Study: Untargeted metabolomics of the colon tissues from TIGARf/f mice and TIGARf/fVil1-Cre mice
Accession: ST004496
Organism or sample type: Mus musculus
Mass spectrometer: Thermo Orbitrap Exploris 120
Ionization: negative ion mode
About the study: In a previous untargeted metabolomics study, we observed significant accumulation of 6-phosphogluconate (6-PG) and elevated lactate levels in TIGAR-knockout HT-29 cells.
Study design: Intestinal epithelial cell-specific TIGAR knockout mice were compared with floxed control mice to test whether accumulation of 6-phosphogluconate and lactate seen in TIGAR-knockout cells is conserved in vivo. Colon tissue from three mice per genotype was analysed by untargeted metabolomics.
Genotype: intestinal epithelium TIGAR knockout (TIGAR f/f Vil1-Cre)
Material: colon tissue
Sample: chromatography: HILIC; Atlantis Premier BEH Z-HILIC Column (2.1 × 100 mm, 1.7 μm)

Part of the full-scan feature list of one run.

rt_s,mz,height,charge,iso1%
333,517.038,1.7e6,1,20
333,179.056,1.1e6,-,-
333,111.020,1.1e6,-,-
333,644.030,7.0e5,1,23
333,301.033,5.3e5,-,-
333,348.036,4.8e5,-,-
333,202.079,2.0e6,-,-
333,314.019,1.1e6,1,13
333,217.016,8.1e5,-,-
333,494.047,7.9e5,1,21
333,228.958,7.8e5,-,-
333,83.025,5.2e5,-,-
333,192.900,4.8e5,-,-
333,253.050,4.7e5,-,-
333,372.070,4.5e5,-,-
333,373.021,4.5e5,-,-
333,706.000,3.7e5,-,-
333,628.056,3.1e6,1,20
333,380.944,2.4e6,1,9
333,248.957,2.3e6,-,-
333,196.895,2.0e6,-,-
333,398.955,1.5e6,-,-
333,180.900,1.1e6,-,-
333,165.040,9.6e5,1,7
333,179.892,5.8e5,-,-
333,798.054,5.2e5,1,26
333,209.030,4.4e5,-,-
333,362.934,3.9e5,-,-
333,74.025,9.8e5,-,-
333,269.916,6.4e5,1,27
333,178.884,4.3e5,-,-
334,282.038,4.4e5,-,-
334,470.047,2.8e6,1,15
334,201.025,7.2e5,-,-
334,75.009,6.8e5,-,-
334,361.017,4.7e5,-,-
334,199.001,4.6e5,-,-
334,399.009,2.0e6,1,10
334,87.009,8.2e5,-,-
334,186.041,6.2e5,-,-
334,752.132,5.4e5,-,-
334,399.974,5.2e5,-,-
334,167.979,4.8e5,-,-
335,128.035,1.1e6,-,-
335,173.009,7.8e5,1,7
335,369.589,4.8e5,-,-
335,282.065,3.6e5,-,-
335,133.014,1.8e6,-,-
335,87.009,8.2e5,-,-
335,83.025,6.5e5,-,-
335,131.035,1.5e6,1,7
335,274.105,1.1e6,1,12
335,530.068,7.6e5,1,20
335,321.073,4.1e5,1,17
336,174.041,1.6e6,1,7
336,481.050,1.0e6,1,16
336,74.025,8.2e5,-,-
336,87.045,7.0e5,-,-
336,173.009,6.9e5,1,8
336,337.056,4.6e5,-,-
336,328.937,2.3e6,1,11
336,152.002,1.0e6,-,-
336,313.044,9.2e5,-,-
336,168.981,6.8e5,-,-
336,156.030,3.8e5,-,-
336,459.031,3.8e6,1,11
336,103.040,6.4e5,-,-
336,303.053,1.3e6,1,11
336,85.029,1.2e6,-,-
336,195.992,1.1e6,-,-
336,367.068,4.5e5,1,15
336,154.018,3.9e5,-,-
337,124.007,2.0e6,-,-
337,136.007,1.4e6,1,4
337,239.962,1.2e6,-,-
337,291.053,6.8e5,-,-
337,217.980,3.6e5,-,-
337,362.041,2.1e6,1,17
337,201.026,7.8e5,-,-
337,211.001,5.4e5,-,-
337,437.033,3.1e6,1,14
337,766.108,6.4e5,-,-
337,116.929,5.6e5,-,-
338,382.550,1.8e6,2,27
338,306.940,9.2e5,1,13
338,172.955,5.9e5,-,-
338,456.992,5.9e5,-,-
338,117.019,1.2e6,-,-
338,429.058,8.6e5,1,11
338,88.988,4.5e5,-,-
338,160.025,3.9e5,-,-
338,112.052,2.8e6,-,-
338,379.032,2.4e6,1,11
338,351.037,2.3e6,1,12
338,133.014,1.8e6,1,8
338,307.048,1.7e6,1,11
338,409.043,1.7e6,1,14
338,445.019,1.1e6,-,-
338,323.146,1.0e6,1,14
338,350.041,6.0e5,-,-
338,378.036,5.7e5,-,-
338,349.021,5.3e5,-,-
338,279.053,4.9e5,-,-
338,325.031,4.7e5,-,-
338,563.078,3.9e5,-,-
338,233.011,3.7e5,-,-
338,407.027,3.7e6,1,14
338,425.038,3.3e6,1,13
338,254.991,1.6e6,-,-
338,569.080,1.4e6,-,-
338,438.981,8.1e5,-,-
338,406.031,7.6e5,-,-
338,424.041,7.4e5,1,20
338,408.046,5.6e5,-,-
338,479.948,4.8e5,-,-
338,605.006,4.7e5,-,-
338,306.051,3.7e5,-,-
338,266.089,3.6e5,-,-
339,296.008,1.8e6,-,-
339,328.034,1.1e6,-,-
339,298.024,9.7e5,-,-
339,314.019,7.9e5,-,-
339,296.986,4.4e5,-,-
339,282.029,3.2e6,1,10
339,103.004,6.1e5,-,-
339,213.008,4.1e5,-,-
339,273.038,3.8e5,-,-
339,88.988,3.7e5,-,-
339,281.021,3.5e5,-,-
339,75.009,3.6e6,-,-
339,280.013,6.9e5,-,-
339,320.978,6.3e5,-,-
339,227.023,4.9e5,-,-
339,452.134,3.5e5,-,-
339,88.040,2.4e6,-,-
339,292.923,2.0e6,-,-
339,316.869,7.7e5,-,-
339,740.187,4.9e5,-,-
339,378.960,3.6e5,-,-
340,191.020,3.6e6,-,-
340,216.928,3.1e6,-,-
340,462.927,2.6e6,1,13
340,314.905,2.1e6,-,-
340,98.974,1.7e6,-,-
340,236.903,1.7e6,-,-
340,278.950,1.6e6,-,-
340,334.880,1.2e6,-,-
340,512.823,1.2e6,-,-
340,225.017,9.9e5,-,-
340,398.886,6.5e5,-,-
340,425.007,5.9e5,-,-
340,330.879,5.8e5,-,-
340,196.951,5.7e5,-,-
340,412.882,4.9e5,-,-
340,296.895,4.6e5,-,-
340,348.990,4.6e5,-,-
340,232.902,4.2e5,-,-
340,197.895,4.0e5,-,-
340,196.895,3.5e6,-,-
340,202.079,3.1e6,-,-
340,198.918,2.7e6,-,-
340,460.963,1.9e6,1,10
340,203.087,1.8e6,-,-
340,201.071,1.1e6,1,24
340,390.900,7.4e5,-,-
340,80.963,7.2e5,-,-
340,254.913,7.1e5,-,-
340,178.884,3.9e5,-,-
340,633.120,8.7e5,1,21
340,607.021,5.9e5,-,-
340,608.985,5.3e5,-,-
340,558.940,4.4e5,-,-
340,382.960,3.5e5,-,-
340,476.937,3.5e5,-,-
341,362.986,3.3e6,1,7
341,174.947,8.1e5,-,-
341,509.044,7.6e5,-,-
341,511.008,5.0e5,-,-
341,535.144,3.5e5,-,-
341,182.997,8.0e5,-,-
341,485.046,5.4e5,-,-
341,322.994,3.8e5,-,-
341,207.992,4.1e5,-,-
341,198.918,1.7e6,-,-
342,473.046,3.4e6,1,12
342,375.069,7.4e5,-,-
342,246.992,1.1e6,1,12
342,138.980,7.8e5,-,-
342,152.986,7.6e5,-,-
342,105.019,6.8e5,-,-
342,683.054,3.8e5,-,-
342,196.895,2.3e6,-,-
342,326.989,1.4e6,-,-
342,547.121,4.7e5,-,-
342,423.022,3.9e5,-,-
342,402.994,3.1e6,1,13
342,585.077,2.3e6,1,16
342,487.100,1.7e6,1,18
342,428.026,1.6e6,1,16
342,459.031,1.5e6,-,-
